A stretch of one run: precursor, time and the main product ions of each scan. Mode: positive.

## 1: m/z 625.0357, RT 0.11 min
393.969,5  455.988,4  475.993,4  477.989,5  540.005,17  541.007,4  558.016,5  622.028,100  623.031,37

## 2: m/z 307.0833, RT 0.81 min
84.046,39  109.073,40  121.064,56  130.050,44  131.046,37  140.014,31  162.023,29  162.073,31  177.032,35  179.048,36  185.038,39  219.109,33  231.044,100  235.019,34

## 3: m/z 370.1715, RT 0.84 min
114.103,48  162.091,49  176.112,27  176.118,25  181.111,28  189.103,35  190.085,75  231.128,48  232.105,100  274.119,43  276.099,43  293.120,26  355.072,27  370.170,32

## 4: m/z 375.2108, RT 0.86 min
127.037,13  149.074,21  161.071,22  191.082,14  195.082,16  203.146,13  213.094,14  244.095,13  269.115,13  284.170,18  285.179,79  305.136,20  324.103,15  375.211,100

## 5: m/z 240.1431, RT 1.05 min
94.068,26  111.094,33  134.058,29  137.070,24  138.053,25  138.079,71  139.050,35  139.083,44  149.108,24  153.100,27  178.089,45  181.096,100  196.097,43  221.096,28

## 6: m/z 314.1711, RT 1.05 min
123.052,16  136.060,54  151.087,24  162.096,16  164.056,19  165.101,17  175.087,15  179.119,20  193.098,39  211.106,46  255.131,19  297.144,100  298.146,20  314.174,50

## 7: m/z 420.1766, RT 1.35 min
120.080,43  121.088,4  126.059,4  127.039,4  147.068,3  166.086,25  167.088,3  192.065,100  193.068,13  196.107,3  220.062,4  237.086,15  238.089,3  240.087,4

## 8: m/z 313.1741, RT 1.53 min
110.059,15  138.051,9  149.105,13  150.114,10  163.087,9  163.126,8  166.109,9  179.116,28  180.123,10  191.117,10  209.128,14  221.129,10  227.138,20  313.175,100

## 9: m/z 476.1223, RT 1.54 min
98.059,8  122.028,13  126.059,6  135.045,7  139.039,7  145.031,22  163.038,100  164.042,14  175.032,6  208.052,6  251.097,8  254.088,6  385.184,5  474.195,7

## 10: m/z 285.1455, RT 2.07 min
121.080,26  146.056,20  149.105,23  177.103,19  181.096,23  193.097,24  193.136,33  195.147,33  197.089,25  207.112,26  207.147,21  208.111,31  219.107,23  285.147,100

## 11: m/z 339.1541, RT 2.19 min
84.082,15  136.061,42  145.077,18  175.087,45  189.106,19  202.084,15  205.101,16  217.098,26  219.114,29  228.135,22  235.108,39  253.120,21  265.120,19  339.155,100

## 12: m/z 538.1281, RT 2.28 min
131.042,18  155.080,16  179.050,15  205.067,19  231.043,100  288.050,16  289.034,30  306.057,89  308.054,26  308.086,17  317.027,19  334.053,42  409.080,16  538.128,19

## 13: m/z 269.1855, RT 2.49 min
107.056,31  109.074,100  121.076,43  133.076,69  135.092,48  147.090,46  151.086,36  178.097,46  179.152,46  189.102,30  193.094,30  199.108,37  252.174,31  269.184,62

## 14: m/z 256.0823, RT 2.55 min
120.081,44  122.059,34  150.047,35  152.079,59  153.090,38  154.050,37  164.072,49  179.045,56  182.104,43  194.084,38  196.096,39  219.076,39  237.086,53  238.118,100

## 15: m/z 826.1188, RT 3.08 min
188.071,39  189.073,4  205.097,22  622.028,100  623.030,13

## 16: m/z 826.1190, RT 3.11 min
188.071,38  189.074,4  205.097,19  622.028,100  623.029,16

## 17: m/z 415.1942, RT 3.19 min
118.063,23  134.058,49  135.067,17  144.085,19  146.058,24  159.084,17  162.054,41  163.090,17  188.070,100  189.071,20  205.096,19  205.100,26  235.140,21  253.152,18

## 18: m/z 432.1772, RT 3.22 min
127.042,9  142.064,8  146.059,17  148.101,8  166.083,9  179.048,13  188.070,100  189.071,30  205.096,18  227.077,15  227.104,12  253.158,11  258.140,8  296.138,9

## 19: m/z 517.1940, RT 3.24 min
118.066,12  130.064,11  136.078,11  146.057,19  184.061,17  188.074,100  188.121,12  190.068,12  191.089,11  195.140,13  205.094,35  267.095,23  313.104,17  500.229,11

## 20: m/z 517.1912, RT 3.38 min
112.050,9  138.053,11  144.080,11  146.059,20  182.092,10  184.064,25  188.071,100  189.076,11  205.096,13  206.123,12  267.100,14  313.100,12  514.250,9  515.215,12

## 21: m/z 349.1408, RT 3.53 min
144.084,88  175.051,61  175.086,60  183.089,74  188.070,65  191.083,56  219.113,56  233.093,59  246.115,62  292.136,64  329.150,54  334.139,100  334.176,82  347.172,80

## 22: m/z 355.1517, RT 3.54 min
149.072,21  174.092,51  175.091,22  192.102,100  193.105,20  205.110,23  207.112,24  208.117,16  225.123,16  226.128,23  247.144,16  264.124,27  294.133,19  353.172,34

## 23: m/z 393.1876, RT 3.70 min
146.062,36  148.075,33  162.089,44  191.081,77  205.096,37  219.076,34  245.125,37  288.135,51  289.118,78  290.118,31  331.137,44  359.140,46  376.159,31  393.188,100

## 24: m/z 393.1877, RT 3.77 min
132.081,26  177.103,27  191.083,23  204.112,20  205.097,86  245.128,21  247.111,20  288.134,35  289.118,62  331.138,54  334.141,25  376.157,22  391.189,24  393.187,100

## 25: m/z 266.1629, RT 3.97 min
84.081,4  112.112,14  123.044,100  124.047,8  129.138,5  133.077,3  165.054,8  222.113,23  223.115,5

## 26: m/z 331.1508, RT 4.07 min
105.068,59  107.049,33  121.072,33  133.075,49  165.103,32  179.081,65  180.081,33  185.070,30  205.094,33  225.087,100  227.115,34  232.110,37  249.125,48  313.151,33

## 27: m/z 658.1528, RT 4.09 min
145.060,100  179.018,14  195.012,16  199.069,20  211.071,12  234.022,16  236.037,19  264.032,40  274.107,16  295.040,13  337.049,17  393.072,18  468.105,13  585.137,19

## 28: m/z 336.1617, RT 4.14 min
146.071,14  161.107,17  176.079,11  202.133,21  207.114,13  230.129,52  244.147,11  246.123,54  247.127,11  272.138,18  276.134,100  277.138,14  300.133,17  318.144,24

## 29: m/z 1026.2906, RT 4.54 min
121.029,58  139.041,12  147.044,77  193.050,13  214.052,13  249.080,12  258.041,29  271.060,13  283.082,16  289.073,20  293.102,100  301.070,13  413.124,43  420.091,23

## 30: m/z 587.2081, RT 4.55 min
119.050,14  147.045,100  165.059,11  211.074,13  226.148,11  232.081,14  259.094,12  271.062,10  278.088,12  293.104,27  294.105,11  362.136,12  459.196,11  585.263,12

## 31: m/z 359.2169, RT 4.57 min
117.033,30  177.058,59  180.079,33  195.111,30  196.076,42  198.092,36  227.124,35  238.085,33  256.102,46  266.087,32  305.185,30  341.209,49  357.179,42  359.215,100

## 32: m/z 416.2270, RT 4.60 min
102.090,13  123.117,7  145.050,25  147.043,9  191.107,7  202.109,100  203.111,13  216.123,30  217.093,7  228.124,14  290.128,7  333.119,7  414.213,10  416.223,18

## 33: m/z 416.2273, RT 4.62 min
123.115,22  145.049,49  147.075,21  152.070,21  175.121,25  178.088,24  202.109,100  205.128,26  216.124,33  228.142,22  281.111,24  314.151,32  354.173,28  416.224,33

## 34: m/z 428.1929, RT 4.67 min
107.048,42  120.079,26  173.130,39  198.092,75  219.113,28  226.087,100  235.113,32  243.114,29  262.122,28  263.102,76  271.106,46  341.152,31  369.148,37  428.191,98

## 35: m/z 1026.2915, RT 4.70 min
107.047,15  121.028,53  147.044,62  148.047,18  169.050,11  214.049,14  258.043,15  265.066,11  271.060,16  275.092,58  283.076,14  293.102,100  413.125,43  414.128,11

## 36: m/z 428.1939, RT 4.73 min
111.042,29  120.081,27  150.107,28  198.093,37  213.105,28  214.089,34  219.113,27  226.086,35  254.087,25  263.104,59  264.109,33  369.146,66  426.197,25  428.194,100

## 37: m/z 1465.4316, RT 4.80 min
271.060,26  541.113,79  542.116,32  703.163,72  704.166,25  849.224,28  865.216,21  1011.277,60  1012.289,29  1157.318,29  1173.332,29  1174.342,23  1303.378,17  1465.432,100

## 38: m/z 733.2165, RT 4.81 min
121.028,9  147.044,100  148.047,20  271.059,38  272.066,10  293.105,20  294.105,8  358.145,7  433.113,7  541.114,47  542.114,22  543.115,9  703.165,27  704.167,10

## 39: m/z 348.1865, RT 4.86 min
112.112,7  123.044,100  124.048,7  129.139,4  137.060,7  165.055,16  222.113,76  223.116,10  293.186,25  294.188,3

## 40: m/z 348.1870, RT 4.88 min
112.112,6  123.044,100  124.047,11  129.138,3  137.059,10  165.055,19  222.113,71  223.115,10  224.117,3  293.185,20  294.187,7

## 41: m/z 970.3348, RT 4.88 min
147.044,24  228.101,10  293.103,38  294.103,9  336.123,17  337.120,6  354.133,100  355.138,35  356.134,5  498.175,12  516.187,26  517.185,9  808.283,8  970.336,24

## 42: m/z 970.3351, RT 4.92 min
147.043,54  271.060,37  287.052,19  293.102,25  317.070,15  336.127,20  354.135,100  355.136,35  428.077,15  498.176,17  516.183,32  517.194,16  808.275,19  970.328,43

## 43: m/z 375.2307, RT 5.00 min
129.102,27  135.087,21  136.071,29  146.062,23  151.039,44  155.034,70  193.084,16  211.098,100  212.100,18  271.127,16  273.164,16  275.176,21  291.165,18  319.163,36

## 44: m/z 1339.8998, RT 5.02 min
271.061,100  272.063,22  433.114,27  434.116,7  725.207,42  726.210,17  727.212,4  887.260,58  888.262,31  889.266,8

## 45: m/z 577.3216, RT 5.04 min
120.080,21  129.102,100  130.049,36  147.076,29  185.165,50  187.107,31  207.113,20  215.103,19  226.120,17  276.170,21  326.171,23  341.146,19  358.171,22  570.323,45

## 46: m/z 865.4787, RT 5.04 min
129.103,33  147.044,18  147.075,20  185.165,38  212.106,12  246.146,13  271.060,16  276.170,12  456.284,11  502.302,13  570.322,12  759.397,16  792.451,14  865.477,100

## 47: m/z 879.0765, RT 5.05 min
147.042,44  271.060,100  272.065,16  283.055,23  293.101,32  380.188,17  461.210,18  595.159,26  725.201,28  865.470,27  865.977,31  866.486,16  876.198,17  877.373,19

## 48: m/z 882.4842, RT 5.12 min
147.043,7  271.060,83  293.101,3  433.113,15  725.208,16  866.493,3  882.485,100

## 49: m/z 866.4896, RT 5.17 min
121.030,1  147.040,1  271.060,2  624.191,1  866.489,100

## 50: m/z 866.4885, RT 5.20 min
86.098,2  111.044,2  113.088,2  121.036,2  147.044,2  207.112,2  271.061,8  283.057,2  287.054,3  293.109,2  458.256,2  803.367,2  862.752,2  866.488,100

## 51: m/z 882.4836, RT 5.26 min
121.108,4  147.043,9  177.057,5  238.069,3  271.060,100  272.063,4  293.104,4  328.125,3  433.114,12  585.290,3  703.163,5  725.201,11  866.487,8  882.489,58

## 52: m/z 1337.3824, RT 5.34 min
147.044,86  271.061,100  272.067,26  275.088,18  293.104,78  309.094,13  433.109,27  541.119,32  542.106,14  559.125,23  703.162,16  725.204,19  887.270,15  911.249,15

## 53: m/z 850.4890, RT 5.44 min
95.047,1  111.046,1  120.080,1  136.075,1  147.042,1  159.094,1  188.063,1  271.056,2  272.060,1  525.174,1  591.271,1  826.439,1  842.862,1  850.487,100

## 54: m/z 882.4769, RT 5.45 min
120.079,7  129.054,8  147.042,13  271.059,100  293.099,9  377.144,6  433.113,11  661.744,6  725.200,18  866.494,6  878.447,18  879.448,26  880.466,23  882.480,61

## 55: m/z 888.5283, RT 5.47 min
271.059,100  272.063,18  273.065,4  380.328,4  398.338,5  433.112,12  725.204,16  726.207,8  870.514,11  871.517,4  884.494,4  885.503,5  886.511,10  888.525,13

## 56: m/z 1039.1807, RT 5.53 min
110.073,30  130.067,21  147.042,15  159.092,18  160.094,19  221.103,90  222.103,15  249.098,100  271.062,28  320.134,33  435.160,54  747.191,20  909.241,17  1037.664,24

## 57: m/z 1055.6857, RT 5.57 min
110.071,65  120.080,35  130.068,37  136.075,33  147.044,45  159.093,45  209.104,39  271.060,47  349.161,40  377.161,64  563.219,100  564.221,30  1051.207,35  1055.690,72

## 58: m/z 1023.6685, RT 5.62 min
110.071,15  120.080,13  130.066,17  159.092,18  176.082,15  221.104,58  222.104,18  249.098,100  250.099,10  271.062,12  320.135,22  435.163,55  436.163,24  1023.670,49

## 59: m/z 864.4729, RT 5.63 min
116.074,5  143.123,5  147.041,8  249.099,9  271.061,8  295.170,6  301.072,8  423.208,5  722.497,5  860.365,7  861.361,9  861.473,14  862.464,20  864.472,100

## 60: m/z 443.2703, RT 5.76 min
85.028,4  129.054,4  398.342,100  399.345,30  400.346,5

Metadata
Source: Solanum tuberosum
Acquired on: maXis Impact
Material: potato tuber
Flesh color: Red
Method: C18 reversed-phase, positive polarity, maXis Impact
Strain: Mountain Rose
Treatment: Fries
Title: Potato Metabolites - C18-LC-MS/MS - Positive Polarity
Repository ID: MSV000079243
